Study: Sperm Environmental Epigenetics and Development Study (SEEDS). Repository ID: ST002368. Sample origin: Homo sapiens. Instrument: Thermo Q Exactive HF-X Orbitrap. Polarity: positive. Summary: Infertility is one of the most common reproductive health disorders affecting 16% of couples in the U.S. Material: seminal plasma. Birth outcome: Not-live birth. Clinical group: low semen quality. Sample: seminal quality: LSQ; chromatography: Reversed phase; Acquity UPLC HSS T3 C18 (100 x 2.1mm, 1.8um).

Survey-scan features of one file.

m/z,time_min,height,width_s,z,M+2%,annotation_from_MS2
732.871,7.05,1.9e7,5,-,-,
116.986,7.10,3.5e7,8,-,-,
164.985,7.18,4.3e7,14,-,-,
139.073,7.18,2.8e7,6,-,-,
173.029,7.18,2.3e7,14,-,-,
116.986,7.23,3.9e7,10,-,-,
606.062,7.34,6.3e7,6,-,-,
605.811,7.34,5.0e7,8,2,-,
149.012,7.47,5.1e7,67,-,-,
173.029,7.47,2.5e7,30,-,-,
612.515,7.55,7.3e7,5,-,-,
765.392,7.55,7.0e7,5,2,-,
612.715,7.55,6.4e7,5,-,-,
612.314,7.55,4.7e7,5,-,-,
765.141,7.55,4.1e7,5,2,-,
149.012,7.63,5.5e7,19,-,-,
489.256,7.71,2.5e7,5,-,-,C21H37N4O9+
116.986,7.74,3.0e7,9,-,-,
634.583,7.77,2.3e8,5,-,-,
617.322,7.77,1.7e8,6,-,-,
617.522,7.77,1.5e8,6,-,-,
617.122,7.77,9.9e7,6,1,-,
771.401,7.77,9.6e7,6,2,-,
617.723,7.77,9.2e7,6,-,-,
771.150,7.77,5.9e7,6,2,-,
638.087,7.77,4.8e7,5,-,-,
617.923,7.77,4.6e7,6,-,-,
637.836,7.79,6.1e7,5,-,-,
583.277,7.82,2.3e7,5,-,-,
583.026,7.82,2.0e7,5,2,-,
139.073,7.90,2.4e7,11,-,-,
118.123,8.01,2.1e7,65,-,-,
163.977,8.03,2.3e7,80,-,-,
149.012,8.06,5.7e7,21,-,-,
634.332,8.17,4.8e7,6,2,-,
634.082,8.17,3.3e7,5,2,-,
286.201,8.19,2.5e7,6,1,-,C15H28NO4+
139.073,8.30,3.7e7,13,-,-,
196.003,8.30,2.0e7,21,-,-,
164.985,8.38,5.2e7,73,-,-,
